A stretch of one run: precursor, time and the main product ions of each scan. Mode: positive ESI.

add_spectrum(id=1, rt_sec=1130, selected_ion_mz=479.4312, mass=[461.4293, 462.4304, 125.1041, 217.1014, 225.1448, 437.2948, 321.3247, 321.2022, 154.0583, 284.8560], h=[1.00, 0.45, 0.34, 0.33, 0.28, 0.28, 0.25, 0.21, 0.21, 0.21])

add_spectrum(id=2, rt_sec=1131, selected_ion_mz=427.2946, mass=[226.9518, 158.9632, 425.3728, 231.2157, 205.1956, 362.9312, 123.1256, 209.9845, 353.2175, 184.1343], h=[1.00, 0.59, 0.24, 0.21, 0.17, 0.17, 0.15, 0.15, 0.15, 0.13])

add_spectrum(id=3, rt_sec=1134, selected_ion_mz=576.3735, mass=[573.4008, 574.3923, 573.4408, 541.3553, 540.3555, 574.2715, 184.8851, 371.1614, 424.2732, 373.0737], h=[1.00, 0.64, 0.60, 0.38, 0.35, 0.35, 0.34, 0.33, 0.33, 0.31])

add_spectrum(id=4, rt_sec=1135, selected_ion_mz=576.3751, mass=[576.3814, 573.4055, 304.9771, 405.1953, 367.2797, 479.3630, 135.9890, 439.3230, 507.1413, 533.9803], h=[1.00, 0.09, 0.09, 0.09, 0.09, 0.09, 0.08, 0.08, 0.08, 0.07])

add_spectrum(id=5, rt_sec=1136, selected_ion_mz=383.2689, mass=[381.3026, 148.1371, 182.9605, 184.8823, 297.2512, 271.2515, 381.2138, 315.1404, 198.1204, 315.2146], h=[1.00, 0.72, 0.71, 0.64, 0.62, 0.61, 0.61, 0.58, 0.57, 0.57])

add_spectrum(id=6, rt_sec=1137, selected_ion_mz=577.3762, mass=[577.3831, 575.3960, 575.4586, 543.3456, 136.1102, 332.1518, 177.1709, 437.1746, 173.0795, 462.2523], h=[1.00, 0.31, 0.23, 0.14, 0.13, 0.13, 0.13, 0.12, 0.12, 0.12])

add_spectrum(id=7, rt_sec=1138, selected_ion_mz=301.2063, mass=[301.2087, 299.1511, 299.3600, 77.9893, 286.2169, 192.0217, 173.1272, 231.9418, 232.9718, 299.0936], h=[1.00, 0.13, 0.08, 0.07, 0.07, 0.07, 0.06, 0.06, 0.06, 0.06])

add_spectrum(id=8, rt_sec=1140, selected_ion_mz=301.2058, mass=[133.0846, 260.1400, 177.1065, 212.2448, 187.1433, 235.1197, 283.1746, 184.8889, 284.1660], h=[1.00, 1.00, 0.96, 0.96, 0.83, 0.81, 0.79, 0.77, 0.74])

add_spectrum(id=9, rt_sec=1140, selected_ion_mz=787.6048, mass=[301.2098, 302.2122, 408.3061, 250.1729, 783.6034, 697.5127, 785.5217, 184.0711, 129.9870, 278.9793], h=[1.00, 0.18, 0.16, 0.09, 0.07, 0.06, 0.06, 0.05, 0.05, 0.05])

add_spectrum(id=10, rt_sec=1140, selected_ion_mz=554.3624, mass=[554.3679, 301.2105, 173.0786, 551.6339, 510.3931, 528.3985, 551.3801, 164.1492, 302.2149, 301.2550], h=[1.00, 0.65, 0.31, 0.24, 0.20, 0.20, 0.16, 0.15, 0.11, 0.11])

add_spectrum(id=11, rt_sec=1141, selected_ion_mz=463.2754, mass=[463.2798, 393.2088, 355.2255, 430.2756, 310.0204, 461.3526, 461.2666, 217.1093, 361.3041, 460.3925], h=[1.00, 0.14, 0.11, 0.07, 0.07, 0.06, 0.06, 0.06, 0.06, 0.06])

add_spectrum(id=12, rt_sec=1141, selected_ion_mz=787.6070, mass=[301.2087, 302.2153, 787.6076, 301.1426, 455.3038, 784.5926, 696.5308, 221.1735, 184.0785, 261.1286], h=[1.00, 0.25, 0.25, 0.11, 0.10, 0.09, 0.08, 0.08, 0.08, 0.08])

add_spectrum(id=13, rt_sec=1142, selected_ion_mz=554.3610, mass=[301.2108, 510.3853, 528.4045, 551.6346, 551.4557, 511.4087, 410.3800, 529.3986, 499.4108, 217.0359], h=[1.00, 0.37, 0.18, 0.18, 0.16, 0.15, 0.13, 0.13, 0.12, 0.12])

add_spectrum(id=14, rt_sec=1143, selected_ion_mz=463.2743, mass=[463.2769, 393.2052, 355.2261, 461.3863, 276.1385, 133.1058, 340.7526, 283.9724, 239.2464, 461.7656], h=[1.00, 0.18, 0.15, 0.13, 0.09, 0.08, 0.08, 0.08, 0.07, 0.07])

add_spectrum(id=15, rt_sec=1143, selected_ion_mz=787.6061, mass=[301.2106, 787.6174, 302.2145, 184.0689, 783.5812, 784.5905, 299.1147, 123.0458, 303.1488, 630.1592], h=[1.00, 0.22, 0.15, 0.07, 0.06, 0.05, 0.05, 0.05, 0.05, 0.05])

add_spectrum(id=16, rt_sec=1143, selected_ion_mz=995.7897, mass=[509.3941, 527.4042, 449.3767, 510.3947, 528.4030, 451.3197, 409.3897, 450.3736, 467.3736, 437.1888], h=[1.00, 0.47, 0.42, 0.30, 0.27, 0.22, 0.17, 0.14, 0.12, 0.11])

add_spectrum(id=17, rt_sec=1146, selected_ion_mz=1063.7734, mass=[577.3802, 578.3845, 579.3815, 226.9498, 203.0508, 90.9778, 573.1556, 574.1548, 580.3736, 438.1826], h=[1.00, 0.54, 0.16, 0.07, 0.07, 0.06, 0.06, 0.04, 0.03, 0.03])

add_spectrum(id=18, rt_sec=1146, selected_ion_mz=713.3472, mass=[226.9497, 158.9624, 532.4700, 711.5228, 263.2555, 252.2269, 262.2461, 711.5914, 158.2057, 203.0554], h=[1.00, 0.40, 0.12, 0.12, 0.10, 0.09, 0.09, 0.09, 0.08, 0.08])

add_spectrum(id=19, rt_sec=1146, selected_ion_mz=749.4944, mass=[749.4991, 709.3803, 265.9604, 703.9890, 711.3820, 144.1024, 257.2559, 745.5716, 510.4125, 261.1235], h=[1.00, 0.11, 0.11, 0.08, 0.08, 0.07, 0.07, 0.07, 0.06, 0.06])

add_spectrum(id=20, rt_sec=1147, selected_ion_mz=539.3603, mass=[479.3520, 537.3384, 265.9608, 173.0827, 226.9552, 506.7953, 241.1987, 450.3425, 529.2127, 461.3699], h=[1.00, 0.50, 0.41, 0.33, 0.25, 0.25, 0.24, 0.24, 0.23, 0.23])

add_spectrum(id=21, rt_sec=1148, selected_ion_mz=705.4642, mass=[705.4747, 226.9473, 158.9613, 430.9232, 291.2052, 184.0796, 702.8918, 629.4935, 578.4146, 281.1483], h=[1.00, 0.17, 0.13, 0.10, 0.10, 0.10, 0.09, 0.09, 0.09, 0.08])

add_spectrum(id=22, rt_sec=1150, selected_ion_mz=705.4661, mass=[705.4732, 701.5151, 646.3784, 238.9565, 460.2884, 226.9494, 283.2645, 576.3958, 416.1863, 395.3043], h=[1.00, 0.18, 0.13, 0.11, 0.11, 0.11, 0.10, 0.10, 0.10, 0.09])

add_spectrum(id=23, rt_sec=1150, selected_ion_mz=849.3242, mass=[226.9482, 362.9265, 158.9596, 173.0694, 294.9359, 315.1580, 293.8875, 846.6655, 279.2390, 437.1954], h=[1.00, 0.86, 0.30, 0.14, 0.10, 0.09, 0.09, 0.09, 0.09, 0.09])

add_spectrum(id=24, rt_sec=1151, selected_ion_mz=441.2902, mass=[441.2961, 199.1470, 438.2371, 421.3659, 231.2055, 409.0344, 371.1581, 438.4160, 133.1008, 411.0576], h=[1.00, 0.14, 0.12, 0.10, 0.07, 0.07, 0.07, 0.06, 0.06, 0.06])

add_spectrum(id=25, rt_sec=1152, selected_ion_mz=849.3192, mass=[226.9512, 362.9273, 158.9636, 217.1004, 294.9461, 360.3282, 182.9685, 146.1260, 316.1693, 845.5702], h=[1.00, 0.69, 0.52, 0.19, 0.14, 0.13, 0.12, 0.12, 0.11, 0.11])

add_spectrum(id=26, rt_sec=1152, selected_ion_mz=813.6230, mass=[327.2267, 226.9517, 328.2298, 809.5335, 150.1294, 441.3234, 329.2426, 326.8828, 326.9224, 211.0838], h=[1.00, 0.19, 0.18, 0.15, 0.14, 0.11, 0.10, 0.09, 0.09, 0.09])

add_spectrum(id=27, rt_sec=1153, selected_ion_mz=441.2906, mass=[441.2965, 439.4189, 438.2389, 422.3726, 371.1636, 173.0746, 175.0730, 176.0990, 305.1648, 158.0055], h=[1.00, 0.13, 0.12, 0.11, 0.11, 0.09, 0.08, 0.08, 0.08, 0.07])

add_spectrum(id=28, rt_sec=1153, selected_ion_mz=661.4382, mass=[661.4470, 217.1020, 173.0794, 659.4850, 327.2320, 659.4332, 432.0526, 575.6075, 223.1659, 249.2050], h=[1.00, 0.16, 0.08, 0.08, 0.07, 0.07, 0.07, 0.07, 0.06, 0.06])

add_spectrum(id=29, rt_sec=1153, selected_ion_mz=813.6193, mass=[327.2250, 329.2466, 328.2290, 813.6305, 330.2453, 809.5652, 423.1955, 399.2237, 782.4890, 395.2449], h=[1.00, 0.48, 0.26, 0.22, 0.17, 0.15, 0.13, 0.12, 0.11, 0.11])

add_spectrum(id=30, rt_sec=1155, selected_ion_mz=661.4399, mass=[661.4496, 217.1006, 175.9510, 173.0767, 136.0584, 659.4970, 659.4603, 305.2946, 494.4966, 299.2734], h=[1.00, 0.35, 0.23, 0.18, 0.17, 0.16, 0.13, 0.12, 0.11, 0.11])

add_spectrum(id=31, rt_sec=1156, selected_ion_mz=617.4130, mass=[173.0760, 129.9878, 217.1071, 615.5845, 615.4536, 137.0776, 615.5168, 615.5536, 216.1341, 466.3557], h=[1.00, 0.79, 0.62, 0.56, 0.52, 0.50, 0.49, 0.44, 0.40, 0.38])

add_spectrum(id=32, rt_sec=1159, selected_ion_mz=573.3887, mass=[507.1375, 171.1483, 465.3515, 571.0578, 130.0898, 541.3527, 218.0996, 371.0863, 454.6795, 461.2645], h=[1.00, 0.74, 0.65, 0.64, 0.62, 0.61, 0.60, 0.60, 0.58, 0.58])

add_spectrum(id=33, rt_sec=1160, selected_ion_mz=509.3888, mass=[465.3330, 507.3791, 466.3364, 442.2896, 191.0689, 441.2874, 471.3423, 360.3749, 449.3786, 405.3069], h=[1.00, 0.89, 0.71, 0.14, 0.13, 0.13, 0.13, 0.11, 0.11, 0.11])

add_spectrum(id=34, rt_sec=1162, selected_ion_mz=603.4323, mass=[173.0770, 226.9517, 601.4949, 508.3865, 333.9594, 465.3321, 380.8484, 401.9485, 599.8870, 305.1995], h=[1.00, 0.68, 0.61, 0.54, 0.50, 0.47, 0.47, 0.47, 0.47, 0.45])

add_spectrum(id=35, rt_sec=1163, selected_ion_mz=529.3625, mass=[529.3677, 463.2091, 465.3385, 320.7830, 198.9783, 166.0640, 229.9571, 527.3277, 48.0575, 243.9292], h=[1.00, 0.11, 0.11, 0.10, 0.09, 0.08, 0.08, 0.08, 0.08, 0.08])

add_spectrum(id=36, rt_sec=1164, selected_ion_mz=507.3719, mass=[465.3333, 507.3722, 466.3322, 371.1603, 439.1515, 467.3344, 459.2253, 441.2899, 457.5591, 505.3283], h=[1.00, 0.34, 0.32, 0.15, 0.11, 0.11, 0.09, 0.08, 0.08, 0.08])

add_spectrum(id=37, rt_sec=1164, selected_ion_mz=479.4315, mass=[479.4366, 441.2933, 461.4236, 462.4216, 321.3241, 421.3482, 477.4194, 322.3235, 225.1377, 442.2906], h=[1.00, 0.44, 0.44, 0.28, 0.27, 0.20, 0.16, 0.14, 0.13, 0.11])

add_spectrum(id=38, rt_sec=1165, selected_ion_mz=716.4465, mass=[226.9520, 714.6537, 158.9631, 647.4221, 378.2974, 500.8892, 714.6051, 470.6635, 407.1653, 362.9310], h=[1.00, 0.62, 0.45, 0.40, 0.38, 0.38, 0.36, 0.34, 0.34, 0.32])

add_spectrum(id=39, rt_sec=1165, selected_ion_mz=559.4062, mass=[557.4833, 556.7082, 556.5109, 201.1154, 306.2823, 130.9877, 214.9651, 299.2864, 522.1669, 557.4528], h=[1.00, 0.77, 0.69, 0.64, 0.64, 0.60, 0.60, 0.60, 0.60, 0.60])

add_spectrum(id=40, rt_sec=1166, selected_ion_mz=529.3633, mass=[529.3712, 526.3158, 212.8000, 297.9286, 526.8816, 315.1733, 399.6707, 267.0337, 442.0195, 527.4431], h=[1.00, 0.12, 0.10, 0.09, 0.09, 0.09, 0.09, 0.09, 0.08, 0.08])

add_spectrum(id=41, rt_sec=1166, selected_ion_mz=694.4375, mass=[691.4551, 226.9515, 692.5049, 438.1906, 591.4032, 692.2383, 158.9604, 119.8763, 219.9110, 261.1503], h=[1.00, 0.28, 0.25, 0.21, 0.21, 0.21, 0.20, 0.20, 0.20, 0.20])

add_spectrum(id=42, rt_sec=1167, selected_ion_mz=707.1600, mass=[705.4683, 672.9271, 158.9631, 705.1829, 672.4376, 226.9492, 136.0666, 249.2304, 637.1973, 184.8906], h=[1.00, 0.57, 0.53, 0.49, 0.45, 0.44, 0.38, 0.36, 0.34, 0.32])

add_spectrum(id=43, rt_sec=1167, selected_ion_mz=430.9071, mass=[226.9470, 158.9619, 427.8913, 428.3440, 429.3541, 428.2965, 81.9961, 227.9568, 173.1665, 310.1854], h=[1.00, 0.19, 0.11, 0.11, 0.10, 0.10, 0.09, 0.08, 0.08, 0.08])

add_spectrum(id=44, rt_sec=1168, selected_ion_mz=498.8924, mass=[226.9502, 362.9200, 455.3498, 456.3282, 158.9623, 227.9578, 248.7247, 497.3410, 289.7838, 458.3608], h=[1.00, 0.26, 0.22, 0.20, 0.15, 0.14, 0.12, 0.12, 0.10, 0.10])

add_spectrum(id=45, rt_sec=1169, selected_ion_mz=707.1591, mass=[707.1649, 672.4334, 705.4720, 672.9288, 705.1843, 217.1051, 430.9107, 673.4402, 464.2247, 239.0854], h=[1.00, 0.20, 0.15, 0.14, 0.09, 0.08, 0.08, 0.08, 0.07, 0.06])

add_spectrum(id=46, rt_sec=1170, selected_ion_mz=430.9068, mass=[226.9508, 429.3397, 158.9607, 135.0830, 227.9576, 397.3252, 383.3581, 365.1800, 366.1859, 294.9406], h=[1.00, 0.20, 0.16, 0.11, 0.10, 0.10, 0.10, 0.10, 0.10, 0.09])

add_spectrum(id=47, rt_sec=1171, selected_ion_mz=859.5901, mass=[441.2957, 442.3009, 624.8625, 226.9464, 856.5182, 443.2701, 303.1689, 451.2066, 439.1396, 236.0549], h=[1.00, 0.19, 0.11, 0.09, 0.09, 0.09, 0.09, 0.09, 0.08, 0.08])

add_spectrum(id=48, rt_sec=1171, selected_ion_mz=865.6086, mass=[865.6211, 441.2951, 226.9503, 863.7425, 300.9550, 430.9035, 455.3086, 362.9297, 442.2887, 855.2314], h=[1.00, 0.21, 0.16, 0.15, 0.13, 0.12, 0.12, 0.11, 0.11, 0.11])

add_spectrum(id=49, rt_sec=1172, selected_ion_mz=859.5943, mass=[441.2956, 226.9508, 317.9268, 362.9348, 442.3007, 441.1412, 199.0513, 243.9385, 261.1312, 457.2399], h=[1.00, 0.13, 0.12, 0.12, 0.11, 0.10, 0.09, 0.08, 0.08, 0.08])

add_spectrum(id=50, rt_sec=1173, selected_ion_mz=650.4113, mass=[650.4203, 647.4314, 648.4262, 447.9110, 217.1019, 158.9616, 583.8792, 226.9517, 568.0016, 520.2574], h=[1.00, 0.21, 0.16, 0.14, 0.14, 0.10, 0.08, 0.07, 0.07, 0.07])

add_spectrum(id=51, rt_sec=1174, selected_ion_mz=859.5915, mass=[441.2946, 226.9505, 442.2989, 455.2781, 439.1449, 294.9493, 857.1715, 158.9650, 443.3084, 447.9247], h=[1.00, 0.14, 0.11, 0.10, 0.10, 0.09, 0.07, 0.07, 0.06, 0.06])

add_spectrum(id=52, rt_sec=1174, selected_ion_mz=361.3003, mass=[226.9520, 158.9628, 236.7559, 149.0290, 158.9052, 137.1311, 161.0197, 358.3766], h=[1.00, 0.39, 0.19, 0.16, 0.16, 0.15, 0.14, 0.11])

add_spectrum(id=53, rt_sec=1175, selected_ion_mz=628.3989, mass=[628.4064, 625.6215, 182.1512, 515.7829, 556.1918, 559.1154, 350.1967, 123.0832, 401.1753, 457.3176], h=[1.00, 0.15, 0.11, 0.11, 0.11, 0.10, 0.10, 0.09, 0.09, 0.09])

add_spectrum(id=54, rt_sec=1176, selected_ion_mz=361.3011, mass=[226.9490, 158.9619, 132.8900, 95.9360, 141.8894, 327.2077, 293.1346, 184.8990, 209.1917, 312.9860], h=[1.00, 0.62, 0.30, 0.21, 0.20, 0.20, 0.19, 0.18, 0.18, 0.18])

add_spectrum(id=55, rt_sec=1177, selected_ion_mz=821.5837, mass=[821.5952, 638.4930, 362.9242, 158.9656, 355.2247, 217.1187, 737.3946, 162.1128, 226.8716, 289.0258], h=[1.00, 0.14, 0.11, 0.10, 0.10, 0.09, 0.08, 0.08, 0.08, 0.08])

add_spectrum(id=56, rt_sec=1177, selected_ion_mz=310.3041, mass=[310.3073, 293.2821, 308.1628, 294.2909, 107.9671, 156.1371, 114.0855, 125.1353, 135.1176, 121.0981], h=[1.00, 0.36, 0.18, 0.13, 0.13, 0.12, 0.11, 0.11, 0.09, 0.08])

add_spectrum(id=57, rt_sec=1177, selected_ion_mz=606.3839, mass=[606.3907, 603.4070, 539.3856, 541.3780, 604.3881, 226.9530, 603.5060, 471.3365, 571.3652, 603.4485], h=[1.00, 0.23, 0.15, 0.11, 0.11, 0.10, 0.09, 0.08, 0.08, 0.08])

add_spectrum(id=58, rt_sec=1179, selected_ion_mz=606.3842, mass=[606.3904, 539.3613, 226.9505, 401.9355, 586.5286, 469.9268, 173.0784, 237.1900, 562.3791, 261.1260], h=[1.00, 0.13, 0.12, 0.09, 0.09, 0.08, 0.07, 0.07, 0.07, 0.07])

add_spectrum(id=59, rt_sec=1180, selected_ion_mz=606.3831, mass=[173.0739, 401.9409, 430.9167, 603.4069, 604.4125, 174.0347, 193.1101, 603.4852, 565.3832, 455.2432], h=[1.00, 0.58, 0.57, 0.54, 0.53, 0.42, 0.39, 0.36, 0.35, 0.29])

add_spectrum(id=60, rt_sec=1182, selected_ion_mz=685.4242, mass=[362.9293, 683.6454, 110.9466, 651.0040, 683.5536, 299.2389, 294.9438, 618.5123, 431.3305, 537.9125], h=[1.00, 0.98, 0.88, 0.87, 0.81, 0.79, 0.78, 0.78, 0.75, 0.75])

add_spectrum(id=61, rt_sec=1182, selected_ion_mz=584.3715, mass=[226.9477, 517.4261, 581.3878, 158.9633, 216.8491, 581.9221, 567.8856, 582.3893, 165.1299, 295.6894], h=[1.00, 0.64, 0.59, 0.56, 0.50, 0.50, 0.47, 0.46, 0.44, 0.44])

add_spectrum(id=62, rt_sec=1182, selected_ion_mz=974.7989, mass=[226.9492, 702.8638, 634.8815, 566.8749, 838.8502, 362.9253, 906.8212, 560.5082, 441.2904, 382.2884], h=[1.00, 0.35, 0.19, 0.17, 0.17, 0.15, 0.14, 0.13, 0.13, 0.12])

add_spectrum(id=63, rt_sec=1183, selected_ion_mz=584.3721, mass=[226.9491, 158.9629, 311.9325, 581.3920, 430.9204, 388.2884, 582.2795, 562.4854, 451.2010, 474.9438], h=[1.00, 0.69, 0.41, 0.41, 0.35, 0.30, 0.30, 0.29, 0.29, 0.29])

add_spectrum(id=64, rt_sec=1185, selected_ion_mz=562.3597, mass=[562.3682, 559.5260, 158.9640, 226.9518, 560.3767, 560.4167, 430.9185, 559.3895, 560.5262, 362.9288], h=[1.00, 0.20, 0.16, 0.15, 0.14, 0.12, 0.12, 0.09, 0.08, 0.08])

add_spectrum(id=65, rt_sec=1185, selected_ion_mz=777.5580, mass=[777.5684, 118.1242, 226.9512, 294.9317, 430.9100, 639.4908, 775.5344, 267.7139, 561.0101, 685.0253], h=[1.00, 0.29, 0.25, 0.17, 0.14, 0.13, 0.12, 0.12, 0.12, 0.11])

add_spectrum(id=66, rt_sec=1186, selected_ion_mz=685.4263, mass=[685.4341, 683.4426, 121.0974, 200.0558, 225.0525, 418.9855, 605.0865, 399.1451, 477.3329, 365.0752], h=[1.00, 0.05, 0.04, 0.04, 0.04, 0.04, 0.04, 0.04, 0.04, 0.03])

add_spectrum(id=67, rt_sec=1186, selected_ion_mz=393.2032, mass=[393.2085, 253.1137, 354.7333, 390.3362, 253.1929, 263.1543, 142.9415, 327.1931, 377.3268, 391.0862], h=[1.00, 0.06, 0.06, 0.05, 0.05, 0.05, 0.05, 0.05, 0.05, 0.05])

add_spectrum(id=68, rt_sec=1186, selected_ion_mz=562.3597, mass=[562.3664, 158.9656, 430.9099, 362.9288, 559.3819, 560.3864, 560.5081, 498.8975, 488.8907, 559.5160], h=[1.00, 0.17, 0.16, 0.16, 0.11, 0.10, 0.07, 0.07, 0.06, 0.06])

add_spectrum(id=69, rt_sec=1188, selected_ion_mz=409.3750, mass=[409.3784, 137.1293, 177.1593, 163.1452, 245.2281, 191.1787, 217.1886, 175.1461, 271.2373, 231.2077], h=[1.00, 0.23, 0.19, 0.19, 0.17, 0.16, 0.16, 0.16, 0.14, 0.14])

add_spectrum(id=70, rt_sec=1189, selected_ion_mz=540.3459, mass=[540.3501, 226.9525, 441.2976, 265.9617, 537.3411, 538.3254, 446.8804, 283.2775, 492.3894, 537.2637], h=[1.00, 0.12, 0.12, 0.10, 0.09, 0.09, 0.06, 0.06, 0.06, 0.06])

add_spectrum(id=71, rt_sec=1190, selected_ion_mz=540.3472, mass=[540.3544, 265.9641, 158.9652, 282.2781, 538.3836, 458.8350, 501.4472, 341.1718, 372.1680, 133.9914], h=[1.00, 0.09, 0.09, 0.08, 0.08, 0.06, 0.06, 0.06, 0.06, 0.06])

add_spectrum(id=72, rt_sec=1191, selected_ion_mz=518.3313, mass=[226.9477, 515.3525, 451.3790, 282.0474, 257.0972, 479.3053, 226.0271, 408.4402, 239.0896, 515.8246], h=[1.00, 0.95, 0.56, 0.48, 0.48, 0.46, 0.44, 0.40, 0.40, 0.40])

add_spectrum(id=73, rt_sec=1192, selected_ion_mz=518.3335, mass=[451.3707, 515.3486, 516.3574, 484.4182, 226.9501, 496.5000, 474.7810, 516.2779, 450.9911, 477.3214], h=[1.00, 0.88, 0.57, 0.51, 0.48, 0.48, 0.46, 0.46, 0.43, 0.43])

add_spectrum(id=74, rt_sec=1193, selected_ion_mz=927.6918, mass=[441.2997, 261.1303, 442.3020, 226.9489, 509.3922, 371.1579, 261.0575, 510.3881, 924.5601, 443.2926], h=[1.00, 0.41, 0.22, 0.20, 0.17, 0.09, 0.07, 0.06, 0.06, 0.06])

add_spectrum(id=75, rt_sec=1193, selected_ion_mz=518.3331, mass=[516.3665, 516.3332, 515.3586, 226.9664, 254.1446, 431.8643, 441.3004, 507.3488, 276.1656, 488.3287], h=[1.00, 0.79, 0.74, 0.54, 0.47, 0.46, 0.46, 0.46, 0.45, 0.45])

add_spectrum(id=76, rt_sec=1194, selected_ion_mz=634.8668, mass=[633.1537, 430.9160, 226.9486, 158.9646, 631.4291, 431.9197, 362.9309, 371.2360, 498.9095, 151.1520], h=[1.00, 0.79, 0.43, 0.34, 0.29, 0.22, 0.21, 0.13, 0.13, 0.12])

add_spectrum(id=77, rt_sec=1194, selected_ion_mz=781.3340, mass=[226.9512, 294.9386, 158.9631, 779.5591, 118.1264, 297.2353, 777.5640, 228.9513, 634.8654, 174.9422], h=[1.00, 0.85, 0.60, 0.24, 0.24, 0.15, 0.13, 0.12, 0.12, 0.11])

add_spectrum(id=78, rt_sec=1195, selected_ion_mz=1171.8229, mass=[685.4333, 686.4380, 687.4416, 509.3947, 688.4526, 510.4107, 226.9543, 644.9820, 430.8900, 608.3792], h=[1.00, 0.52, 0.15, 0.11, 0.07, 0.05, 0.04, 0.04, 0.04, 0.04])

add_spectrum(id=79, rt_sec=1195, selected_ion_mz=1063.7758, mass=[577.3837, 509.3952, 510.3969, 578.3821, 1063.7837, 511.3990, 226.9521, 579.3886, 525.3817, 580.3851], h=[1.00, 0.91, 0.50, 0.46, 0.16, 0.13, 0.08, 0.08, 0.06, 0.06])

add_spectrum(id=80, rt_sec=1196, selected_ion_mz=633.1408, mass=[633.1454, 226.9519, 158.9636, 362.9272, 430.9140, 631.4511, 372.0977, 498.8886, 410.3830, 394.3423], h=[1.00, 0.30, 0.20, 0.19, 0.15, 0.14, 0.09, 0.08, 0.06, 0.06])

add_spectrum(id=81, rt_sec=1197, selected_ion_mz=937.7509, mass=[509.3938, 510.3957, 511.3967, 451.3801, 509.4903, 226.9498, 452.3734, 456.3151, 450.3896, 457.2637], h=[1.00, 0.25, 0.11, 0.07, 0.06, 0.05, 0.05, 0.05, 0.04, 0.03])

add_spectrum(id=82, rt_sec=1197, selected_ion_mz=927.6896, mass=[441.2951, 442.2953, 261.1292, 509.3958, 925.6357, 430.9147, 443.2971, 226.9416, 510.3938, 439.1503], h=[1.00, 0.36, 0.16, 0.09, 0.08, 0.06, 0.05, 0.04, 0.04, 0.04])

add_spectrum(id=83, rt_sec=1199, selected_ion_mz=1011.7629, mass=[525.3671, 526.3732, 527.3675, 529.3746, 528.3699, 509.3931, 940.5856, 226.9455, 510.3840, 524.3865], h=[1.00, 0.32, 0.12, 0.04, 0.04, 0.03, 0.03, 0.03, 0.02, 0.02])

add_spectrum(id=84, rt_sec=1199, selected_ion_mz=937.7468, mass=[509.3948, 510.3967, 449.3742, 511.3986, 451.3740, 455.3028, 226.9509, 450.3808, 158.9623, 512.3965], h=[1.00, 0.45, 0.11, 0.10, 0.09, 0.07, 0.04, 0.03, 0.03, 0.03])

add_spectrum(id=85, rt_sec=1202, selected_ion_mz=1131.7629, mass=[509.3940, 645.3690, 510.3976, 646.3704, 158.9636, 226.9458, 647.3772, 643.5146, 641.4951, 469.2927], h=[1.00, 0.81, 0.46, 0.27, 0.26, 0.15, 0.09, 0.08, 0.07, 0.07])

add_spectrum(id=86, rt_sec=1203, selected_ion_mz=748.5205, mass=[748.5268, 265.9553, 496.3211, 263.0847, 510.3851, 685.4092, 532.8442, 265.1389, 307.2228, 262.8791], h=[1.00, 0.18, 0.14, 0.12, 0.12, 0.11, 0.10, 0.09, 0.09, 0.09])

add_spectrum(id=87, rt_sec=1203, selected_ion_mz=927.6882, mass=[441.2950, 442.2967, 261.1280, 509.3944, 443.2943, 510.3992, 437.3318, 925.6286, 226.9485, 927.6862], h=[1.00, 0.31, 0.15, 0.14, 0.13, 0.12, 0.09, 0.08, 0.07, 0.05])

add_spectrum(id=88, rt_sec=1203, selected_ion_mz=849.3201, mass=[362.9247, 226.9507, 158.9615, 227.9512, 509.3985, 702.8852, 98.0724, 363.9242, 225.9035, 510.3949], h=[1.00, 0.74, 0.30, 0.13, 0.11, 0.08, 0.06, 0.06, 0.06, 0.06])

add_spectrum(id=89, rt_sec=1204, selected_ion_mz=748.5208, mass=[748.5269, 496.3227, 264.1555, 568.4479, 507.2517, 390.2512, 129.9842, 656.1304, 226.9586, 464.2081], h=[1.00, 0.08, 0.07, 0.07, 0.06, 0.06, 0.06, 0.06, 0.05, 0.05])

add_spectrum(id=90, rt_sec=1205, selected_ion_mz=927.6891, mass=[441.2950, 442.2995, 509.3975, 437.3289, 443.3014, 261.1272, 510.3860, 925.6356, 226.9511, 371.1548], h=[1.00, 0.32, 0.21, 0.09, 0.08, 0.08, 0.06, 0.05, 0.05, 0.04])

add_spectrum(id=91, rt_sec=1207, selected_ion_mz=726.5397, mass=[685.4372, 686.4371, 708.5421, 546.4873, 528.4783, 276.2683, 252.2326, 709.5374, 687.4470, 509.3972], h=[1.00, 0.67, 0.55, 0.43, 0.25, 0.24, 0.23, 0.23, 0.21, 0.16])

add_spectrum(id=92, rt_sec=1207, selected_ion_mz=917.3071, mass=[226.9506, 430.9155, 158.9641, 362.9275, 429.2081, 509.3984, 504.4409, 261.1262, 227.9573, 443.4052], h=[1.00, 0.75, 0.25, 0.24, 0.17, 0.14, 0.09, 0.09, 0.09, 0.08])

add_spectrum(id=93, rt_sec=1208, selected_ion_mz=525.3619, mass=[261.1310, 441.1649, 523.3754, 488.3137, 387.1946, 418.7242, 437.1400, 522.5825, 239.0798, 226.9491], h=[1.00, 0.54, 0.54, 0.45, 0.41, 0.40, 0.40, 0.40, 0.39, 0.36])

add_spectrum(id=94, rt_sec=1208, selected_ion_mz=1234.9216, mass=[748.5309, 749.5352, 750.5343, 752.5569, 242.9288, 265.9607, 751.5528, 749.1390, 362.9240, 251.8672], h=[1.00, 0.50, 0.14, 0.04, 0.03, 0.03, 0.03, 0.03, 0.03, 0.03])

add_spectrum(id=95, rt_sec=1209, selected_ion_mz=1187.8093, mass=[701.4089, 702.4136, 702.8585, 362.9211, 226.9505, 703.4266, 704.4080, 430.9129, 509.4015, 363.9157], h=[1.00, 0.52, 0.27, 0.22, 0.20, 0.18, 0.16, 0.11, 0.09, 0.07])

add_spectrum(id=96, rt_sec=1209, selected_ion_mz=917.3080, mass=[430.9121, 226.9507, 158.9624, 362.9298, 509.3966, 427.2800, 294.9430, 261.1315, 431.9013, 172.0551], h=[1.00, 0.65, 0.22, 0.17, 0.14, 0.14, 0.12, 0.11, 0.08, 0.08])

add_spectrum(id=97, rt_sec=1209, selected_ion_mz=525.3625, mass=[525.3668, 523.3568, 409.3772, 523.2299, 95.0855, 523.6186, 232.1229, 523.2742, 472.7801, 505.7591], h=[1.00, 0.10, 0.07, 0.06, 0.06, 0.06, 0.06, 0.05, 0.05, 0.05])

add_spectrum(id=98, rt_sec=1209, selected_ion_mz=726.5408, mass=[708.5344, 546.4850, 685.4296, 686.4321, 547.4792, 276.2637, 709.5404, 528.4727, 510.3931, 252.2298], h=[1.00, 0.96, 0.90, 0.55, 0.37, 0.37, 0.33, 0.33, 0.24, 0.22])

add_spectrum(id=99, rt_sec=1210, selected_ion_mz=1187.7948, mass=[701.4047, 702.4029, 702.8602, 703.3987, 704.4174, 362.9294, 430.9084, 226.9456, 698.9534, 509.3944], h=[1.00, 0.40, 0.19, 0.15, 0.14, 0.13, 0.12, 0.12, 0.06, 0.06])

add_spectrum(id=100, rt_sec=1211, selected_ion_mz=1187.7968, mass=[701.4069, 702.4052, 703.4019, 704.4241, 702.8675, 430.9059, 220.9370, 702.2212, 361.8226, 492.8849], h=[1.00, 0.38, 0.26, 0.16, 0.13, 0.12, 0.11, 0.08, 0.08, 0.08])

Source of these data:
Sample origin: Peltigera hymenina (lichen)
Mass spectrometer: maXis
Material: lichen surface scrape
Extract: 50:50 acetonitrile/water
Method: UHPLC C18, Maxis Q-TOF, positive ESI
Data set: Peltigera sp Lichen Average Surface Scrape
Accession: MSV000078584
